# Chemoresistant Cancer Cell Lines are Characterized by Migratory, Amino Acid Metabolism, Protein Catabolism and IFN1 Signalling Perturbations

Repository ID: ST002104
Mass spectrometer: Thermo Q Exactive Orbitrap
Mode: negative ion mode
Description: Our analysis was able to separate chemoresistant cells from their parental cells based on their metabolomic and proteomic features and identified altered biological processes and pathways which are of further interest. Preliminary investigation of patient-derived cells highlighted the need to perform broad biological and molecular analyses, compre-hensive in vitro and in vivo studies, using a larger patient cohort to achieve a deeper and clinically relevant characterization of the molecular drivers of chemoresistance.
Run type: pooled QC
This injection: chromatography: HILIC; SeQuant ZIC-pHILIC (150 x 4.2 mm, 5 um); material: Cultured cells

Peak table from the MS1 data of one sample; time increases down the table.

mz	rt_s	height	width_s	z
463.6994	933	1.4e6	14	-
203.0089	933	1.4e6	12	-
610.5950	933	1.4e6	14	-
588.6335	933	1.3e6	15	-
206.9384	933	1.2e6	13	-
666.5546	933	1.1e6	10	-
481.6955	933	1.0e6	11	-
512.6735	933	9.3e5	13	-
521.6569	933	9.2e5	11	-
482.6960	933	8.0e5	15	-
262.8999	933	6.8e5	10	-
518.6999	933	6.6e5	8	-
310.9053	933	6.4e5	7	-
511.6742	933	6.3e5	12	-
373.7660	933	6.1e5	12	-
556.6745	933	5.8e5	15	-
538.6287	933	5.5e5	10	-
766.5030	933	5.4e5	5	-
564.6534	933	4.5e5	5	-
532.6714	934	2.3e6	18	-
376.7613	934	2.2e6	16	-
474.7130	934	2.2e6	21	-
530.6731	934	2.2e6	17	-
462.7013	934	2.0e6	14	-
656.6014	934	1.5e6	7	-
534.6694	934	1.5e6	16	-
461.7029	934	1.4e6	16	-
453.7175	934	1.2e6	8	-
398.7674	934	1.2e6	6	-
430.7265	934	1.1e6	16	-
262.8415	934	9.4e5	9	-
115.0397	934	9.3e5	22	-
196.8699	934	8.9e5	36	-
403.7439	934	8.8e5	8	-
394.7608	934	7.9e5	9	-
505.6978	934	7.5e5	6	-
402.7453	934	6.6e5	11	-
131.0346	934	5.3e5	16	-
660.5939	934	3.8e5	5	-
538.6874	935	3.5e6	8	-
136.9143	935	3.1e6	36	-
540.6843	935	3.0e6	7	-
416.7536	935	2.2e6	7	-
472.7157	935	2.2e6	29	-
598.6430	935	2.0e6	7	-
412.7604	935	2.0e6	10	-
580.6754	935	1.8e6	5	-
536.6921	935	1.5e6	6	-
299.8799	935	1.2e6	8	-
476.7138	935	1.2e6	6	-
470.7190	935	1.2e6	9	-
452.7194	935	1.2e6	5	-
528.6763	935	1.2e6	8	-
297.8826	935	1.1e6	7	-
638.6345	935	1.1e6	6	-
428.7448	935	1.1e6	5	-
486.7037	935	1.0e6	7	-
456.7253	935	1.0e6	6	-
506.6970	935	1.0e6	6	-
404.7427	935	9.8e5	10	-
636.6367	935	9.2e5	8	-
454.7169	935	9.0e5	5	-
447.7422	935	8.9e5	5	-
457.7244	935	8.5e5	5	-
477.7199	935	8.3e5	5	-
574.6643	935	7.7e5	17	-
422.7422	935	7.4e5	6	-
448.7412	935	6.7e5	5	-
500.7235	935	6.5e5	5	-
393.7629	935	6.4e5	8	-
425.7380	935	5.7e5	18	-
228.9206	935	5.4e5	12	-
414.7570	935	3.4e6	7	-
356.7985	935	3.2e6	10	-
478.7321	935	2.6e6	6	-
482.7252	935	2.6e6	6	-
586.6917	935	2.5e6	5	-
520.7217	935	2.4e6	6	-
522.7184	935	2.2e6	5	-
578.6777	935	2.0e6	6	-
588.6893	935	1.8e6	5	-
358.7949	935	1.8e6	8	-
584.6959	935	1.5e6	5	-
452.7479	935	1.4e6	4	-
518.7244	935	1.4e6	5	-
644.6527	935	1.2e6	5	-
542.6811	935	1.1e6	6	-
239.9244	935	1.0e6	8	-
594.6490	935	1.0e6	7	-
399.7657	935	9.5e5	6	-
533.7103	935	9.4e5	5	-
516.7074	935	8.9e5	8	-
458.7487	935	8.7e5	5	-
400.7883	935	8.4e5	6	-
441.7674	935	8.1e5	4	-
640.6328	935	7.9e5	5	-
226.9231	935	7.6e5	12	-
509.7069	935	7.6e5	5	-
582.6756	935	7.4e5	5	-
417.7642	935	6.2e5	7	-
702.6099	935	6.2e5	5	-
542.7279	935	5.0e5	5	-
458.7217	935	4.7e5	7	-
424.7668	936	2.9e6	6	-
460.7668	936	2.9e6	6	-
354.8011	936	2.5e6	9	-
300.8370	936	2.4e6	8	-
508.7720	936	2.3e6	5	-
242.8784	936	2.0e6	8	-
626.6833	936	1.8e6	5	-
530.7314	936	1.8e6	5	-
503.7330	936	1.7e6	5	1
417.7933	936	1.6e6	4	-
450.7512	936	1.6e6	4	-
445.7738	936	1.5e6	5	-
406.8008	936	1.4e6	5	-
393.7907	936	1.3e6	5	-
475.7527	936	1.3e6	5	-
114.9541	936	1.2e6	10	-
427.7460	936	1.2e6	6	-
412.7883	936	1.1e6	5	-
474.7533	936	1.1e6	5	-
646.6486	936	1.1e6	5	-
392.7924	936	1.1e6	4	-
397.7691	936	1.1e6	5	-
384.8079	936	9.8e5	5	-
465.7696	936	9.7e5	5	-
499.7552	936	8.8e5	4	-
524.7191	936	8.7e5	6	-
369.7880	936	8.5e5	5	-
495.7479	936	8.4e5	4	-
442.7664	936	8.4e5	4	-
642.6543	936	7.9e5	5	-
448.7952	936	7.7e5	5	-
471.7446	936	7.6e5	5	-
494.7474	936	7.2e5	4	-
684.6434	936	7.1e5	5	-
188.9722	936	5.8e5	6	-
390.7827	936	5.7e5	5	-
446.7443	936	5.5e5	5	-
470.7465	936	5.5e5	4	-
282.8742	936	5.5e5	9	-
526.7371	937	3.0e6	5	-
510.7676	937	2.5e6	5	-
574.7423	937	2.4e6	5	-
366.8082	937	2.1e6	6	-
576.7402	937	2.0e6	5	-
568.7251	937	1.8e6	5	-
183.9625	937	1.7e6	7	-
632.6997	937	1.6e6	5	-
186.9752	937	1.6e6	11	-
634.6986	937	1.5e6	5	-
416.7957	937	1.4e6	5	-
614.7340	937	1.4e6	4	-
308.8504	937	1.3e6	7	-
437.7900	937	1.1e6	5	-
221.9581	937	1.1e6	7	-
566.7284	937	9.9e5	5	-
447.7713	937	9.8e5	5	-
628.6824	937	9.7e5	5	-
636.6959	937	9.7e5	5	-
252.9466	937	9.3e5	9	-
279.9166	937	9.1e5	7	-
281.9139	937	8.9e5	5	-
394.7895	937	8.8e5	4	-
134.8943	937	8.7e5	7	-
354.8279	937	7.0e5	8	-
521.7598	937	5.6e5	4	-
452.8100	938	2.8e6	5	-
622.7479	938	2.7e6	4	-
494.8043	938	2.7e6	5	-
556.7760	938	2.5e6	5	-
388.8379	938	2.3e6	5	-
431.8144	938	2.0e6	4	-
440.7979	938	1.8e6	4	-
472.7713	938	1.8e6	5	-
439.7997	938	1.6e6	5	-
390.8350	938	1.6e6	6	-
224.9156	938	1.6e6	7	-
680.7058	938	1.5e6	5	-
436.7927	938	1.4e6	4	-
387.8160	938	1.4e6	5	-
662.7395	938	1.4e6	4	-
624.7469	938	1.3e6	5	-
664.7381	938	1.3e6	5	-
512.7676	938	1.3e6	5	-
522.7587	938	1.2e6	3	-
730.7132	938	1.1e6	4	-
498.7589	938	1.1e6	4	-
388.8141	938	1.1e6	4	-
487.3057	938	1.0e6	11	-
377.8345	938	9.6e5	5	-
328.8594	938	9.3e5	5	-
357.8382	938	8.3e5	7	-
506.7532	938	8.3e5	5	-
386.8175	938	8.1e5	4	-
345.8886	938	6.4e5	5	-
226.9128	938	5.9e5	5	-
414.8619	939	3.0e6	6	-
220.9182	939	3.0e6	6	-
500.8147	939	2.8e6	5	-
710.7455	939	2.7e6	5	-
138.8599	939	2.4e6	10	-
381.8407	939	1.9e6	6	-
382.8396	939	1.8e6	5	-
566.7885	939	1.8e6	4	-
496.7993	939	1.7e6	5	-
606.7793	939	1.6e6	4	-
434.8233	939	1.6e6	4	-
558.7732	939	1.6e6	5	-
319.8762	939	1.5e6	4	-
728.7119	939	1.5e6	5	-
416.8590	939	1.3e6	7	-
438.8411	939	1.2e6	8	-
378.8330	939	1.1e6	4	-
393.8931	939	1.0e6	5	-
332.8765	939	1.0e6	10	-
520.8262	939	9.7e5	5	-
402.8349	939	9.6e5	5	-
414.8151	939	9.0e5	5	-
327.9223	939	8.9e5	5	-
348.8424	939	7.9e5	5	-
882.6805	939	7.8e5	4	-
776.7183	940	2.5e6	4	-
377.8629	940	2.4e6	5	-
405.8433	940	2.3e6	5	-
372.8575	940	2.1e6	4	-
670.7546	940	2.0e6	4	-
373.8565	940	1.6e6	4	-
287.9299	940	1.4e6	6	-
502.8386	940	1.4e6	5	-
816.7112	940	1.3e6	5	-
860.6996	940	1.2e6	5	-
264.9082	940	1.2e6	6	-
222.9151	940	1.1e6	8	-
401.8372	940	1.1e6	4	-
712.7445	940	9.3e5	4	-
202.9337	940	8.1e5	8	-
758.7488	941	3.4e6	5	-
344.8775	941	2.6e6	5	-
234.9808	941	2.6e6	19	-
375.9277	941	2.4e6	7	-
542.8077	941	1.6e6	5	-
555.8113	941	1.6e6	7	-
212.9988	941	1.5e6	16	-
481.8913	941	1.5e6	7	-
513.8301	941	1.4e6	4	-
365.8734	941	1.3e6	5	-
407.8646	941	1.3e6	5	-
323.8825	941	1.2e6	7	-
641.7735	941	1.2e6	6	-
588.7926	941	9.8e5	4	-
419.8542	941	9.5e5	5	-
630.7835	941	9.4e5	5	-
131.9831	941	7.9e5	5	-
312.8944	941	6.5e5	7	-
269.9639	942	3.5e6	7	-
335.9352	942	2.9e6	8	-
396.8603	942	2.9e6	6	-
441.8967	942	2.0e6	11	-
608.7953	942	1.7e6	5	-
547.8630	942	1.5e6	11	-
229.9713	942	1.5e6	7	-
661.7741	942	1.5e6	5	-
207.9893	942	1.1e6	9	-
449.8558	942	1.1e6	6	-
1116.6344	942	1.1e6	28	-
597.8101	942	1.0e6	5	-
419.9177	942	1.0e6	5	-
692.7814	942	7.7e5	5	-
471.8374	942	7.4e5	5	-
194.9881	942	6.7e5	15	-
87.0085	942	6.1e5	25	-
161.0452	942	5.9e5	26	-
417.8937	942	5.9e5	5	-
285.9528	943	3.2e6	9	-
197.9992	943	3.1e6	9	-
114.0169	943	3.0e6	10	-
368.8831	943	2.8e6	31	-
300.9523	943	2.0e6	21	-
485.8525	943	1.8e6	34	-
158.0067	943	1.8e6	7	-
179.9885	943	1.7e6	8	-
391.9168	943	1.5e6	8	-
931.6901	943	1.4e6	24	-
397.8588	943	1.4e6	8	-
163.9996	943	1.4e6	11	-
150.9985	943	1.3e6	14	-
497.8810	943	1.1e6	8	-
247.9817	943	1.0e6	9	-
139.0010	943	9.0e5	10	-
525.8807	943	8.9e5	5	-
362.8904	943	8.1e5	28	-
377.9008	943	7.6e5	16	-
442.8900	943	7.5e5	33	-
745.8160	943	7.4e5	7	-
244.9649	943	7.1e5	7	-
174.0880	943	6.9e5	5	-
103.4105	943	6.1e5	23	-
363.4061	943	5.7e5	7	-
92.0674	943	4.9e5	34	-
173.0063	944	2.6e6	15	-
441.8627	944	2.1e6	34	-
431.9093	944	1.4e6	8	-
216.9701	944	1.3e6	20	-
482.8754	944	1.1e6	15	-
655.2866	944	1.0e6	13	-
274.9734	944	9.0e5	22	-
909.7101	944	7.8e5	5	-
384.9347	944	6.4e5	16	-
537.8700	944	5.8e5	8	-
169.0097	944	5.0e5	7	-
100.9750	944	4.4e5	5	-
127.0011	944	4.1e5	11	-
147.0296	945	3.5e6	11	-
178.8149	945	2.5e6	16	-
630.8316	945	2.3e6	31	-
256.9263	945	1.8e6	31	-
789.7824	945	1.4e6	5	-
180.8125	945	1.4e6	15	-
406.9164	945	1.2e6	10	-
737.3012	945	5.1e5	5	-
255.2325	945	2.5e6	34	-
190.9545	945	2.0e6	29	-
190.9432	945	2.0e6	50	-
176.8170	945	1.6e6	13	-
148.9829	945	1.5e6	14	-
161.9758	945	9.4e5	19	-
474.3601	945	8.4e5	24	-
932.6893	945	8.1e5	25	-
463.8709	945	7.7e5	7	-
428.8990	945	7.5e5	18	-
272.9058	945	6.8e5	38	-
622.3152	945	6.5e5	6	-
269.7457	945	6.4e5	5	-
825.7270	946	3.5e6	30	-
402.8702	946	3.0e6	37	-
127.8970	946	2.9e6	79	-
100.0013	946	2.3e6	36	-
144.0275	946	1.8e6	13	-
325.9451	946	1.7e6	9	-
311.9298	946	1.6e6	14	-
340.9448	946	1.4e6	21	-
422.3879	946	1.2e6	11	-
893.7706	946	9.9e5	22	-
692.8303	946	6.7e5	6	-
421.3793	946	6.4e5	14	-
167.8511	946	5.6e5	6	-
296.9216	946	5.2e5	15	-
1036.6505	947	3.4e6	29	-
442.8609	947	2.3e6	33	-
165.9730	947	2.3e6	27	-
409.8857	947	2.0e6	8	-
271.9735	947	1.9e6	10	-
588.8405	947	1.6e6	12	-
811.7596	947	1.5e6	27	-
809.7868	947	1.3e6	26	-
772.2425	947	1.1e6	27	-
686.7806	947	1.1e6	22	-
882.7782	947	1.0e6	26	-
778.7888	947	9.9e5	18	-
418.9030	947	9.1e5	30	-
756.8055	947	8.8e5	24	-
274.9256	947	6.8e5	49	-
895.7417	947	6.5e5	22	-
748.2895	947	6.0e5	15	-
454.8523	947	5.9e5	10	-
443.9097	948	1.7e6	10	-
970.6838	948	1.6e6	21	-
166.0094	948	1.4e6	11	-
864.7229	948	1.2e6	12	-
792.2441	948	1.1e6	20	-
400.8126	948	1.0e6	12	-
377.9377	948	9.9e5	10	-
227.2011	948	8.6e5	19	-
123.9707	948	8.5e5	51	-
126.0169	948	8.4e5	13	-
611.3238	948	7.8e5	22	-
642.3241	948	6.4e5	17	-
167.0322	948	6.2e5	13	-
256.2362	948	5.6e5	7	-
154.0618	948	5.2e5	5	-
663.8049	949	3.0e6	27	-
877.7053	949	2.2e6	27	-
190.0176	949	2.1e6	17	-
337.9450	949	1.9e6	14	-
91.6386	949	1.4e6	31	-
421.9272	949	1.2e6	13	-
315.9631	949	9.6e5	8	-
357.9067	949	9.0e5	35	-
376.8868	949	8.6e5	8	-
505.9088	949	7.5e5	11	-
103.4123	949	7.2e5	23	-
209.9991	949	6.7e5	9	-
118.0507	949	4.6e5	9	-
270.9283	949	4.2e5	5	-
621.8132	950	3.4e6	31	-
844.7235	950	2.8e6	29	-
231.9810	950	2.6e6	10	-
188.0173	950	2.2e6	11	-
